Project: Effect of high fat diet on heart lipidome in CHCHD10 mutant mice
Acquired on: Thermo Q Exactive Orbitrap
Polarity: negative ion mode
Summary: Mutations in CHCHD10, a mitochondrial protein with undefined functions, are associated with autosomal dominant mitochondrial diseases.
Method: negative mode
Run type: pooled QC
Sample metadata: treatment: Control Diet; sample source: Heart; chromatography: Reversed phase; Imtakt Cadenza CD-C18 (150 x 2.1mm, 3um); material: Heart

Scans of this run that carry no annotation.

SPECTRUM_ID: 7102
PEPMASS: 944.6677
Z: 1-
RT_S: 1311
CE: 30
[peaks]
61.9880; 1.00
129.9754; 0.57
723.0861; 0.06
770.5721; 0.06
634.9269; 0.05
163.9482; 0.05
391.0320; 0.05
83.9450; 0.05
121.0363; 0.04

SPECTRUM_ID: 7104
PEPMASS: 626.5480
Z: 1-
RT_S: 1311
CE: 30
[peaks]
61.9880; 1.00
440.8432; 0.04
518.2541; 0.04
326.1338; 0.04
361.9184; 0.04
387.0466; 0.04
74.0710; 0.03

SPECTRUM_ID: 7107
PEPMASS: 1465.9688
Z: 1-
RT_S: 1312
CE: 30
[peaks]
281.3461; 1.00
279.2347; 0.89
827.5991; 0.88
273.3274; 0.77
248.2961; 0.76
325.1596; 0.76
252.0651; 0.75
718.6083; 0.74
141.8372; 0.73
195.9356; 0.71
196.1228; 0.70
141.0008; 0.66
106.8588; 0.62
50.9537; 0.58

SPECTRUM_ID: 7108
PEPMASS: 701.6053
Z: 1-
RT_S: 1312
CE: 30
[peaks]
61.9880; 1.00
406.3867; 0.06
384.3437; 0.06
289.2822; 0.06
286.0706; 0.05

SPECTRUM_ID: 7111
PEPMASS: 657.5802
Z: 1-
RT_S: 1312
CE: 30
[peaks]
61.9880; 1.00
425.9611; 0.02

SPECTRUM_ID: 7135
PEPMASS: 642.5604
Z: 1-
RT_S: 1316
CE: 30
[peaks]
443.1916; 1.00
601.3358; 0.87
464.7563; 0.80
174.8357; 0.74
75.0287; 0.62

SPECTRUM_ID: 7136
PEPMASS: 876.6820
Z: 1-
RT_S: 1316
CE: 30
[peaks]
61.9880; 1.00
255.2328; 0.16
799.6703; 0.13
78.9589; 0.09
168.0434; 0.07
353.3415; 0.07
130.0078; 0.05
495.9547; 0.04
308.8741; 0.04
312.0175; 0.04

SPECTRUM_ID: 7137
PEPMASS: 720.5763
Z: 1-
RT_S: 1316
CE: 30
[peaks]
112.9855; 1.00
68.9956; 0.35
61.9880; 0.07
597.6327; 0.04
609.8136; 0.04
414.7946; 0.03
96.0188; 0.03
241.0352; 0.03
51.9113; 0.03
110.8406; 0.03

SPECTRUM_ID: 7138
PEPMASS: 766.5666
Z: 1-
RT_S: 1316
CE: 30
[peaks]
115.9206; 1.00
158.9753; 0.40
283.2631; 0.20
303.2332; 0.19
125.0970; 0.08
550.9825; 0.05
658.2319; 0.04
223.2327; 0.03

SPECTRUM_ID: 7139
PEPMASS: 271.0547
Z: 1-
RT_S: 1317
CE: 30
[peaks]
61.9880; 1.00
186.0770; 0.50
271.0522; 0.07
99.0085; 0.06
142.0872; 0.04
171.0296; 0.03
126.8331; 0.03
187.7876; 0.03

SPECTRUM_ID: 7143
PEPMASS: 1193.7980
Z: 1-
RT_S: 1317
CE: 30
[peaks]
152.9957; 1.00
283.2633; 0.18
78.9591; 0.17
281.2500; 0.15
1104.2870; 0.11
1040.5625; 0.11
199.0330; 0.09
88.9485; 0.08
91.0543; 0.08

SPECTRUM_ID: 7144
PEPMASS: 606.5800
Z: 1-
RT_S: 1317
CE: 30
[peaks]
606.5770; 1.00
350.3415; 0.86
237.2216; 0.30
482.3140; 0.28
189.0730; 0.25
340.1555; 0.23

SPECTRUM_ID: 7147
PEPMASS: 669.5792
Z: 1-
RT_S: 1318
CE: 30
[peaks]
61.9880; 1.00

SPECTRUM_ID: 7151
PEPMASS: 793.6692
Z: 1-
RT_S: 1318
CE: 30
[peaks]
186.0771; 1.00
115.9207; 0.60
158.9751; 0.18
116.9210; 0.14
77.0588; 0.05
142.0871; 0.05
125.0968; 0.04
730.1811; 0.04
548.4120; 0.04
120.0515; 0.04
477.8420; 0.03
70.9309; 0.03
58.9723; 0.03

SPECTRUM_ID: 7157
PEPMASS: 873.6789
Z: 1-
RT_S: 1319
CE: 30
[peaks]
61.9880; 1.00
813.6864; 0.54
168.0431; 0.53
78.9589; 0.50
367.3584; 0.07
281.2475; 0.03
429.0732; 0.02
368.3602; 0.02

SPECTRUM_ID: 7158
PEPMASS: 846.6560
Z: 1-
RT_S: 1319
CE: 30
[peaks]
78.9589; 1.00
786.6512; 0.86
168.0433; 0.79
846.6594; 0.17
142.9105; 0.14
224.0554; 0.12
397.8070; 0.11
76.9270; 0.09

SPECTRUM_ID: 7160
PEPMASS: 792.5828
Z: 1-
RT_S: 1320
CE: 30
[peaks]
115.9207; 1.00
158.9753; 0.43
125.0967; 0.04
283.2645; 0.03
253.2858; 0.02
296.9957; 0.02
365.7939; 0.02

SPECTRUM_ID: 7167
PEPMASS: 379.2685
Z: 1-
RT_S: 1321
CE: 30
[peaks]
311.1675; 1.00
333.2622; 0.30
91.8061; 0.18
91.8111; 0.10
122.0661; 0.08
86.1956; 0.07
63.2537; 0.07
56.4522; 0.07

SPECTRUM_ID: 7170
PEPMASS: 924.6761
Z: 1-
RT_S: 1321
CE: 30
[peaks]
112.9856; 1.00
418.4164; 0.06
702.1829; 0.05
108.9228; 0.05
68.9955; 0.04
198.9775; 0.04

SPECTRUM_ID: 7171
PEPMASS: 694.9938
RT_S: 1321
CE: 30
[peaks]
61.9880; 1.00

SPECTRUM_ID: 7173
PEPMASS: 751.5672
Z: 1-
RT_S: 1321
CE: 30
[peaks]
115.9206; 1.00
158.9752; 0.37
100.9335; 0.03
534.6575; 0.02
448.8734; 0.02

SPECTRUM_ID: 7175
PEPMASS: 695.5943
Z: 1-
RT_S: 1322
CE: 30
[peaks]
61.9880; 1.00

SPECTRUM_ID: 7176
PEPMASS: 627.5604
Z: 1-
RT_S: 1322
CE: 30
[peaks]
61.9880; 1.00
620.4765; 0.48
172.0306; 0.44
133.8231; 0.38
293.9420; 0.38
118.0108; 0.36
64.9575; 0.34

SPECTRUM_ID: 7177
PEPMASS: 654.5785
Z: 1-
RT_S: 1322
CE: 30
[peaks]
61.9880; 1.00

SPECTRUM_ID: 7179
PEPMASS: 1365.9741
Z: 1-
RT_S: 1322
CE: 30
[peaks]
381.8132; 1.00
333.0641; 1.00
374.2498; 0.91
343.1178; 0.90
481.2685; 0.90
62.0193; 0.89
138.8220; 0.85
139.1609; 0.84

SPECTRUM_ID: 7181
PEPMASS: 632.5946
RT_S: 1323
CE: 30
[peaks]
378.3741; 1.00
632.5970; 0.67
352.7686; 0.22
420.8694; 0.21
335.3297; 0.15
379.0217; 0.14
620.7817; 0.14
261.2225; 0.13
145.9071; 0.13
233.0795; 0.13
449.0507; 0.12
137.8629; 0.11

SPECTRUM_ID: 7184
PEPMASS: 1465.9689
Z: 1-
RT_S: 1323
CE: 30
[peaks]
642.7124; 1.00
751.4312; 0.98
220.7660; 0.85
1453.7546; 0.83
332.8939; 0.77
162.9868; 0.73
326.9872; 0.73
146.1215; 0.66
64.0410; 0.65

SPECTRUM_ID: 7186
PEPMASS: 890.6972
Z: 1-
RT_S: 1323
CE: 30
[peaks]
61.9880; 1.00
78.9589; 0.12
168.0435; 0.10
92.8745; 0.07
297.1522; 0.07
176.1801; 0.07
196.9353; 0.07
50.0293; 0.05

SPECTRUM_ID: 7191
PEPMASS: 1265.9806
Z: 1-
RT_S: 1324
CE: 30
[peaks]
679.4999; 1.00
876.5235; 1.00
667.2119; 0.81
404.0249; 0.75
125.8568; 0.60
57.0293; 0.56

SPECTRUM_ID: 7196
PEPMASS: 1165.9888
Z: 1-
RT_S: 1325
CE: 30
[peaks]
162.8932; 1.00
228.3090; 0.99
249.2560; 0.99
72.3684; 0.96
128.2900; 0.95
85.3094; 0.93
83.2068; 0.91
100.3686; 0.88
61.8402; 0.82
100.5109; 0.81
72.4038; 0.78
74.7393; 0.77

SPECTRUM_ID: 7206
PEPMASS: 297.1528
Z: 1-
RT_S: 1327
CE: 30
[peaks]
297.1526; 1.00
183.0120; 0.04
94.0936; 0.02
64.9415; 0.02
103.1184; 0.02
197.8166; 0.01
70.0488; 0.01

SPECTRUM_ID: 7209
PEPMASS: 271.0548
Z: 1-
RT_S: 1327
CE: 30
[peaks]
61.9880; 1.00
186.0771; 0.48
99.0087; 0.04
171.0293; 0.04
271.0517; 0.04
248.2645; 0.03
213.0416; 0.03
255.9264; 0.03
71.0138; 0.02
59.0134; 0.02

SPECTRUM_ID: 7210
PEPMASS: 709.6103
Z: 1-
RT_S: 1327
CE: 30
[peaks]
61.9880; 1.00

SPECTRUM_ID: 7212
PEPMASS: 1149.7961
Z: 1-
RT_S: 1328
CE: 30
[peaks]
283.2623; 1.00
751.4224; 0.86
495.8227; 0.77
303.2331; 0.74
281.2465; 0.72
141.9841; 0.66
103.9760; 0.57

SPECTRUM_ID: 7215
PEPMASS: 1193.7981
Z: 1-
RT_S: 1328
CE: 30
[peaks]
152.9958; 1.00
283.2636; 0.44
78.9588; 0.38
1182.6467; 0.12
221.1507; 0.11
56.9511; 0.09

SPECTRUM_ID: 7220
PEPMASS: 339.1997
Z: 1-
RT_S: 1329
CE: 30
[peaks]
339.1996; 1.00
183.0119; 0.07
61.9880; 0.03
163.1129; 0.01
230.9745; 0.01
141.1621; 0.01
140.1470; 0.01
58.9598; 0.01

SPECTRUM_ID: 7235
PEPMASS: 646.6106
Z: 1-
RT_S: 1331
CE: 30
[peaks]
390.3738; 1.00
646.6147; 0.94
237.2218; 0.36
406.3660; 0.13
347.3313; 0.11
280.0692; 0.06
235.7796; 0.06
79.9631; 0.06
89.9636; 0.05

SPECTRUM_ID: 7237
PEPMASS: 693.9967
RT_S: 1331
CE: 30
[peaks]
647.6183; 1.00
391.3770; 0.41
390.3737; 0.29
648.6194; 0.15
237.2223; 0.14
617.6032; 0.09
238.2256; 0.08
348.3366; 0.08
263.2382; 0.07
364.3604; 0.06
599.5975; 0.04
264.2408; 0.03
615.5883; 0.03
71.9614; 0.03
347.3329; 0.03
407.3737; 0.03
365.3628; 0.02

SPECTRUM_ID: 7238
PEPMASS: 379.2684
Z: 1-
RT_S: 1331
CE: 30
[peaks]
311.1676; 1.00
333.2637; 0.37
174.9562; 0.13
94.0837; 0.10
61.9254; 0.09
86.0390; 0.09
91.0437; 0.09

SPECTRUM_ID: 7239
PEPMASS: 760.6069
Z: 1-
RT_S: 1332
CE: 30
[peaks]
112.9856; 1.00
68.9955; 0.43
349.7514; 0.04
479.7102; 0.03
702.1449; 0.03
433.1341; 0.03
551.6791; 0.03
353.7448; 0.03
179.1055; 0.03
58.8903; 0.02
77.9741; 0.02
108.8468; 0.02
154.1043; 0.02
